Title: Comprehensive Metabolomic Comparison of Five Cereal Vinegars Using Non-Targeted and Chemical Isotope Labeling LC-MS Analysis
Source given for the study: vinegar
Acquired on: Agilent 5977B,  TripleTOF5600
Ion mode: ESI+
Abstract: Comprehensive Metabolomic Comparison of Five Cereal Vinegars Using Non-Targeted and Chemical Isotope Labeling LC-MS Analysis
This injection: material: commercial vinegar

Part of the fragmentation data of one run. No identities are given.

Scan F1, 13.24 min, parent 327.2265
strong (>30%): 98.983 156.138
medium (5-30%): 69.075 70.066 77.043 80.973 144.098 144.108 153.071 160.995 168.054 174.991 181.069 215.025 215.031 228.093
weak (<5%): 280.931

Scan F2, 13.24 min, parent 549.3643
strong (>30%): 144.101 291.170
medium (5-30%): 120.079 259.205
weak (<5%): 70.066 160.127 259.184

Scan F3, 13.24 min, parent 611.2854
strong (>30%): 147.063 221.087 281.048 353.097 355.070 356.075 573.317 575.289
medium (5-30%): 73.049 239.072 239.082 259.208 268.014 269.064 282.048 315.124 317.113 325.066

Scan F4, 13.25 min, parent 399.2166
strong (>30%): 84.048 86.097 111.038 152.107 160.128 171.066 175.018 197.115 237.056 280.910 319.167 327.177 399.217
medium (5-30%): 70.073 129.054 160.136 170.092 255.189

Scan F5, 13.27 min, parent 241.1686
strong (>30%): 77.036 79.051 105.070
medium (5-30%): 50.018 51.028 68.051 103.051 103.057 109.073 137.104 140.049

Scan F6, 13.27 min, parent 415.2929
strong (>30%): 72.082 86.098 142.119 156.143 157.136 333.010
medium (5-30%): 111.052 157.145

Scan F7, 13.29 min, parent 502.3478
strong (>30%): 160.130 259.203
medium (5-30%): 72.079 86.099 484.138

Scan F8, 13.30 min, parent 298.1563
strong (>30%): 264.147 280.148 281.151 282.053 298.155
medium (5-30%): 195.089 210.109 211.111 221.101 223.112 224.076 238.129 249.993 252.139 264.157 266.015 266.029 266.124

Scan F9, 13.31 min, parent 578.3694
strong (>30%): 147.111 561.361 578.371
medium (5-30%): 160.133 177.114 285.096 286.112 332.103

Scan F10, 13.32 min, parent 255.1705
strong (>30%): 55.940 109.080 132.905 136.099 188.902 195.906 209.125 238.164
medium (5-30%): 56.966 97.070 110.084 111.082 118.922

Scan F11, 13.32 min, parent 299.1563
strong (>30%): 207.019 250.992 253.145 267.021 282.162 283.038
medium (5-30%): 70.065 72.937 151.128 193.000 265.161 283.055
weak (<5%): 56.971

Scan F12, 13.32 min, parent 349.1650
strong (>30%): 173.056 277.110 285.088 303.148 349.166
medium (5-30%): 91.054 141.069 169.063 170.083 183.081 203.066 215.080 247.090 289.109 303.044 303.068
weak (<5%): 232.107 257.107

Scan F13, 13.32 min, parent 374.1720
strong (>30%): 115.043 143.075 158.095 168.087 201.094 269.989 285.091 287.087
medium (5-30%): 73.054 150.985 184.074 188.118 197.106 208.076 253.942 253.960 268.009 356.125

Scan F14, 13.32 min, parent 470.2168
strong (>30%): 212.100 240.104 352.114 370.135 452.226
medium (5-30%): 129.068
weak (<5%): 84.045

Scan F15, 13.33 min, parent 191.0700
strong (>30%): 191.069
medium (5-30%): 56.967 67.020 72.935 77.038 90.902 125.060 130.070 132.900 151.031 151.044
weak (<5%): 50.021 56.946 68.993 69.002 71.933

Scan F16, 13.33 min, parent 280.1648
strong (>30%): 149.022 150.027 179.091
medium (5-30%): 57.074 65.042 69.069 70.070 77.042 86.101 121.028 151.085 180.101 201.050 202.055 207.152 235.137 262.100 262.109

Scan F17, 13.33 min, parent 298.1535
strong (>30%): 249.991 264.159 265.014 266.021 280.137 282.045
medium (5-30%): 154.074 155.080 191.995 195.074 208.030 210.096 223.118 226.104 238.134 263.152 266.124 281.140

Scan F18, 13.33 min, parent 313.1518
strong (>30%): 222.096 313.155
medium (5-30%): 53.041 91.056 120.077 149.021 156.883 186.926 222.108 225.036 267.111
weak (<5%): 77.038

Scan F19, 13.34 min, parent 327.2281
strong (>30%): 152.059 156.141 251.050
medium (5-30%): 71.052 77.038 91.058 98.984 130.064 138.129 144.102 151.053 153.070 154.068 168.093 174.987 210.081 215.016 309.140

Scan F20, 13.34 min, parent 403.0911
strong (>30%): 385.083 403.089
medium (5-30%): 151.057 233.100 276.036 285.077 285.094 313.095 368.065 385.168
weak (<5%): 169.052 285.108 331.090 367.084 367.099

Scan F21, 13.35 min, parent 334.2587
strong (>30%): 72.082 118.087 224.105
medium (5-30%): 55.060 84.048 91.053 207.068 252.100 270.113 270.125
weak (<5%): 196.113

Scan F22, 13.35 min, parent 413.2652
strong (>30%): 285.084 285.098 413.268
medium (5-30%): 86.096 131.001 150.983 301.133 331.078 331.097 395.118

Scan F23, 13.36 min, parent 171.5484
strong (>30%): 72.939 89.943 91.055 112.955 166.947
medium (5-30%): 55.056 55.936 56.942 56.966 67.019 71.933 71.953 81.942 97.934 99.096
weak (<5%): 55.942 65.039 83.956

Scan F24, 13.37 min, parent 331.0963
strong (>30%): 285.090
medium (5-30%): 84.960 150.980 182.096 242.038 255.108 283.085
weak (<5%): 143.075 144.080 156.079 158.093 167.072 229.089 331.099

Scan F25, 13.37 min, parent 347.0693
strong (>30%): 301.063
medium (5-30%): 91.056 166.963 258.002 258.061 303.088
weak (<5%): 125.998 149.006 198.936

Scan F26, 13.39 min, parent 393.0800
strong (>30%): 136.074 149.026 150.029 247.145
medium (5-30%): 84.077 86.097 150.989 151.024 193.023 217.038 250.121

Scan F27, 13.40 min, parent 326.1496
strong (>30%): 154.064 181.072 209.070
medium (5-30%): 127.056
weak (<5%): 115.046 127.048 183.112 227.072

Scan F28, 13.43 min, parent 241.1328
strong (>30%): 115.056 195.092
medium (5-30%): 137.985 140.052 154.063 167.061 167.080 193.083 194.083 241.131
weak (<5%): 105.069 166.053 182.078

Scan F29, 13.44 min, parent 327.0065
strong (>30%): 98.986 152.058 156.136 210.068 215.027 233.035 251.038
medium (5-30%): 77.038 155.068 167.044 174.984 191.088 209.071 228.085 235.142
weak (<5%): 116.999 202.067

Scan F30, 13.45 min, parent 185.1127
strong (>30%): 57.941 70.943 98.963 115.052 142.063 143.074 144.079 167.074 168.075 169.071 170.089
medium (5-30%): 84.963 86.096 102.045 128.051 140.046 141.069 169.076

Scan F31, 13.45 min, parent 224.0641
strong (>30%): 191.999 208.031
medium (5-30%): 96.936 119.993 134.013 161.953 162.969 163.968 165.983 191.003 207.018 207.033
weak (<5%): 73.053 74.050 80.049 149.028

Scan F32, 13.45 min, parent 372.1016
strong (>30%): 73.049 249.988 251.965 266.998 267.997 356.065
medium (5-30%): 74.049 204.000 207.985 208.032 248.990 250.958 250.970 266.025 268.962 282.061 355.101 356.081

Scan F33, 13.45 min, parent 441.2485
strong (>30%): 116.072 156.078 158.096 168.082 185.106 298.190
medium (5-30%): 70.069 129.065 130.071 143.072 144.077 154.066 167.074 170.090 196.072 326.169 326.189 395.147

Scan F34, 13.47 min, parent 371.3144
strong (>30%): 73.049 250.966 266.998 355.068
medium (5-30%): 129.054 133.011 207.032 222.932 248.990 265.021 268.982 281.050
weak (<5%): 101.059 147.064 149.045 178.963 191.004 205.018

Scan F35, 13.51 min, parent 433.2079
strong (>30%): 120.081 387.209
medium (5-30%): 103.060 189.099 234.115

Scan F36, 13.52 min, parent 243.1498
strong (>30%): 197.109
medium (5-30%): 117.053 127.057 130.068 141.074 144.073 144.092 154.066 160.994 167.068 168.070 169.080 180.074 182.087
weak (<5%): 115.054 129.065 156.076 167.075

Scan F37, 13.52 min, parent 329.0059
strong (>30%): 98.986 129.060 154.062 155.069 157.079 172.088 293.102
medium (5-30%): 130.061 144.083 145.084 156.085 157.091 168.078 171.080 171.088 197.079 239.125 269.112

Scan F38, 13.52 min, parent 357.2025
strong (>30%): 86.099 144.104 161.101 213.079 243.131 250.991 357.202
medium (5-30%): 59.052 71.069 71.090 77.043 87.050 88.040 115.041 124.112 197.126 225.121 297.828

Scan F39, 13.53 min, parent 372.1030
strong (>30%): 73.048 250.969 251.973 266.998 268.001 356.070
medium (5-30%): 74.049 133.014 178.962 191.999 208.039 223.942 249.991 251.957 266.008 282.043 282.067 356.050

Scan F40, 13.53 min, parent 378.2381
strong (>30%): 378.242
medium (5-30%): 120.078 168.100 183.090

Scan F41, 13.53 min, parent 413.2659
strong (>30%): 301.139 413.264
medium (5-30%): 86.096 86.104 155.072 157.129 171.006 185.125 189.014 219.106

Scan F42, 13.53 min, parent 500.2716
strong (>30%): 187.142 500.266
medium (5-30%): 86.097 353.211 399.225 482.130
weak (<5%): 126.093

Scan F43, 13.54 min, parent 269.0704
strong (>30%): 55.939 115.955 198.029
medium (5-30%): 55.055 71.932 87.958 101.982 114.942 127.986 141.970 141.977 165.055 251.134
weak (<5%): 69.070

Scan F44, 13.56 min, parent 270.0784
strong (>30%): 156.080 211.040
medium (5-30%): 55.936 70.958 71.930 72.939 81.071 82.960 112.970 125.007 134.984 139.019 165.033 167.079 195.012 199.035 209.035 229.051

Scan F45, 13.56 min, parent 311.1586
strong (>30%): 207.029 293.147
medium (5-30%): 73.049 132.905 149.005 149.110 211.041 223.017
weak (<5%): 67.055 72.937

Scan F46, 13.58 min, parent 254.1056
strong (>30%): 147.052 195.068 213.083
medium (5-30%): 55.936 78.031 110.978 180.074 195.078 219.067
weak (<5%): 69.036 77.039 87.046

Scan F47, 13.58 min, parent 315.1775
strong (>30%): 315.175
medium (5-30%): 84.081
weak (<5%): 116.079

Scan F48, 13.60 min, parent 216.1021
strong (>30%): 198.109
medium (5-30%): 57.033 71.049 77.040 99.043 126.087 128.065 128.982 144.080 160.081 180.072
weak (<5%): 92.904 130.060

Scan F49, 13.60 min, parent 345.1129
strong (>30%): 143.072 144.077 158.094 159.100 169.087 299.097 299.111 328.180
medium (5-30%): 85.038 113.108 168.061 168.079 171.102 186.114 187.112 195.041 199.112 213.102

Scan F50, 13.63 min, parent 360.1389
strong (>30%): 168.083 169.075 196.077 296.131 296.153
medium (5-30%): 115.048 141.068 156.077 360.139

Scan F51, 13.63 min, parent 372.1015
strong (>30%): 73.048 251.970 267.001 267.999 356.068
medium (5-30%): 74.047 101.062 193.983 223.939 248.986 249.987 250.971 265.015 266.016 270.175 282.032 282.057 355.087

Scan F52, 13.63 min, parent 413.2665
strong (>30%): 413.262
medium (5-30%): 189.020 217.079 349.173

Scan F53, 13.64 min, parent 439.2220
strong (>30%): 162.092 439.216
weak (<5%): 162.050

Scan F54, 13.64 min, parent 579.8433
strong (>30%): 73.064 147.102 293.079

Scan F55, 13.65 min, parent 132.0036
strong (>30%): 62.984 69.072 72.940 86.099 90.905 90.977
medium (5-30%): 55.936 55.940 56.053 56.966 57.057 57.070 60.989 62.931 77.042 80.992 88.012
weak (<5%): 67.935

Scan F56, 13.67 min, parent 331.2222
strong (>30%): 86.099 98.984 313.037 331.219
medium (5-30%): 72.083 101.058 153.064 168.067 171.074 199.093 200.104 201.116 218.133 218.147 225.097 295.097 313.106
weak (<5%): 196.099

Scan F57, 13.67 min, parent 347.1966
strong (>30%): 173.110 303.158 347.199
medium (5-30%): 84.080 202.069

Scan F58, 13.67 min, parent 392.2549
strong (>30%): 86.098 199.179
medium (5-30%): 69.073 120.075 149.023 150.028 227.173 279.171
weak (<5%): 238.051

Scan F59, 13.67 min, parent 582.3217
strong (>30%): 580.454

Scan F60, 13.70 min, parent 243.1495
strong (>30%): 213.099 214.109 243.148
medium (5-30%): 144.072 169.069 185.110 187.077 187.089
weak (<5%): 91.053 154.071
